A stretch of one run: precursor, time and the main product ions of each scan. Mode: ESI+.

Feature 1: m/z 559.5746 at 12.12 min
strong (>30%): 263.227 283.256 344.207 345.419 354.982 363.016 491.528 544.636 557.299 557.611

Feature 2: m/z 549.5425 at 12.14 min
strong (>30%): 126.986 141.010 158.998 160.014 260.302 373.130 515.754 546.605 547.478 547.977

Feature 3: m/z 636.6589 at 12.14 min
strong (>30%): 227.005 363.015 431.017 522.613 523.618
medium (5-30%): 159.004 499.027 524.621 536.635 634.686

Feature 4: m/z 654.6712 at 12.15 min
strong (>30%): 522.615 523.618 602.734 620.748
medium (5-30%): 227.004 504.595 603.734 604.730 621.750 651.640

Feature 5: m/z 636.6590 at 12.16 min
strong (>30%): 227.004 363.015 522.614 523.614
medium (5-30%): 159.001 431.017 499.021 524.622 618.726 634.666

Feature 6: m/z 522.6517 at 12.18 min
strong (>30%): 321.013 353.722 431.139 464.740 478.065 480.737 505.721 519.652 519.731 520.826

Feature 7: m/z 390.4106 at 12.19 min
strong (>30%): 252.996 301.267 321.015 350.980 353.336

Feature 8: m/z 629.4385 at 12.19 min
strong (>30%): 184.978 227.063 263.248 431.125 463.085 467.756 559.777 587.760 596.142 625.937

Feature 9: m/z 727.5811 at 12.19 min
strong (>30%): 685.763 686.767
medium (5-30%): 687.770
weak (<5%): 227.059 319.025 657.909 684.159 687.218

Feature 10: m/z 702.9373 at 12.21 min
strong (>30%): 227.005 363.014 431.017 499.019
medium (5-30%): 159.001 567.026 635.025 699.152 699.657 700.745

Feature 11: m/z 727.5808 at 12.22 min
strong (>30%): 685.600 686.602
medium (5-30%): 687.606 688.608
weak (<5%): 227.006 589.637 682.513 704.596

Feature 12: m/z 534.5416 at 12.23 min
strong (>30%): 226.954 465.390 467.396 469.363 532.471
medium (5-30%): 430.927 445.379 531.476 532.354 532.548

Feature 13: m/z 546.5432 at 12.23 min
strong (>30%): 169.171 298.773 317.900 381.030 409.246 479.422 543.381 543.416 544.237 544.547

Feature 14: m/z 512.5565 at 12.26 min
strong (>30%): 284.292 494.491 495.495
medium (5-30%): 228.234 254.286 266.283 267.286 302.302 509.544 510.572

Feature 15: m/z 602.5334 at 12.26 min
strong (>30%): 534.485 535.490
medium (5-30%): 77.922 226.952 284.288 430.911 464.222 469.919 600.497 602.535

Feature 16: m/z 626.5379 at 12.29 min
strong (>30%): 558.483 559.487
medium (5-30%): 158.962 311.294 560.490 561.485 595.357 624.635
weak (<5%): 226.951 340.360

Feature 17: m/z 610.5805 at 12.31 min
strong (>30%): 181.085 336.933 378.301 398.820 479.400 500.518 520.581 594.488 607.494 608.674

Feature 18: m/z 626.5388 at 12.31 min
strong (>30%): 558.485 559.490
medium (5-30%): 560.497 624.631
weak (<5%): 280.267 282.318 340.355 341.312 357.147 358.368

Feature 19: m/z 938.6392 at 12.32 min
strong (>30%): 226.952 362.923 430.917 551.205 552.216 601.229 602.229 603.229 627.217
medium (5-30%): 526.219

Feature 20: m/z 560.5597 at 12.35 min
strong (>30%): 558.487

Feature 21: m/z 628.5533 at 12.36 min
strong (>30%): 560.503 561.508
medium (5-30%): 272.172 558.484 559.494 562.508 563.510 624.622 625.643 626.581

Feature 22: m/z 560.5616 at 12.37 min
strong (>30%): 558.485
weak (<5%): 425.155 544.510

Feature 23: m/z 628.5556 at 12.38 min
strong (>30%): 560.499 561.504
medium (5-30%): 558.483 559.492 562.505
weak (<5%): 130.077 226.947 563.507 625.631 626.642

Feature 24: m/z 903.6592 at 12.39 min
strong (>30%): 226.951 362.925
medium (5-30%): 158.964 227.951 430.911 492.258 520.245 566.887 634.875 702.868

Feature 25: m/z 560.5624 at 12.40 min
strong (>30%): 558.484
medium (5-30%): 557.538
weak (<5%): 391.792 434.501 506.851 528.970 541.532 543.218 557.448

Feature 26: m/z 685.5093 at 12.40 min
strong (>30%): 158.965 277.180 311.292 546.483 547.483 620.535 620.579 679.570 683.436 683.590

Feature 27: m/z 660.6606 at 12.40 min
strong (>30%): 109.100 149.096 200.956 226.947 354.345 439.198 657.372 658.364 658.570 658.628

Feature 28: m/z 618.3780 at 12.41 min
strong (>30%): 315.060 333.067 521.226 523.225 577.286 579.281
medium (5-30%): 317.056 335.066 522.225 578.289

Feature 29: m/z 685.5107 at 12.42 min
strong (>30%): 682.569 683.570
medium (5-30%): 226.949 263.128 319.244 467.768 481.395 522.610 547.486 683.426

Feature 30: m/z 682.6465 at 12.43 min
strong (>30%): 266.284 442.296 495.268 546.489 566.880 620.606 642.601 663.471 664.455 677.072

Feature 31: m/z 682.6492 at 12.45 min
strong (>30%): 226.949 251.238 467.542 620.598 624.593 657.844 679.623 680.398 680.486 680.584

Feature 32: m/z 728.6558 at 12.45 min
strong (>30%): 660.587 661.587 685.431 686.435
medium (5-30%): 158.960 226.951 663.490 687.432 688.438 726.861

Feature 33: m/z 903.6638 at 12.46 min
strong (>30%): 226.951 362.925 634.871
medium (5-30%): 158.963 363.916 430.911 498.899 566.888 702.861 901.682

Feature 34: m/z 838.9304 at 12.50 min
strong (>30%): 226.952 702.865
medium (5-30%): 158.964 294.936 362.927 430.916 498.900 566.892 634.877 770.856

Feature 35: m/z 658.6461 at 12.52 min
strong (>30%): 658.646
medium (5-30%): 226.976
weak (<5%): 133.102 158.979 235.152 243.177 362.969 388.897 524.896 621.674

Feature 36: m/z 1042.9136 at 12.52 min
strong (>30%): 226.976 362.966 430.959
medium (5-30%): 158.981 294.971 634.943 770.938 838.937 906.921 974.906

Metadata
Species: Cyanobacteria
Acquired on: maXis
Preparation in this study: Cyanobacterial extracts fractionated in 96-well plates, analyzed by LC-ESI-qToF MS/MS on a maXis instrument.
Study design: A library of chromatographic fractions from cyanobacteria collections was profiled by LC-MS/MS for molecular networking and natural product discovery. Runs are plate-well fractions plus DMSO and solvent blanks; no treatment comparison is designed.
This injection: method: LC-ESI-qToF MS/MS, maXis
Title: Cyanobacteria
Accession: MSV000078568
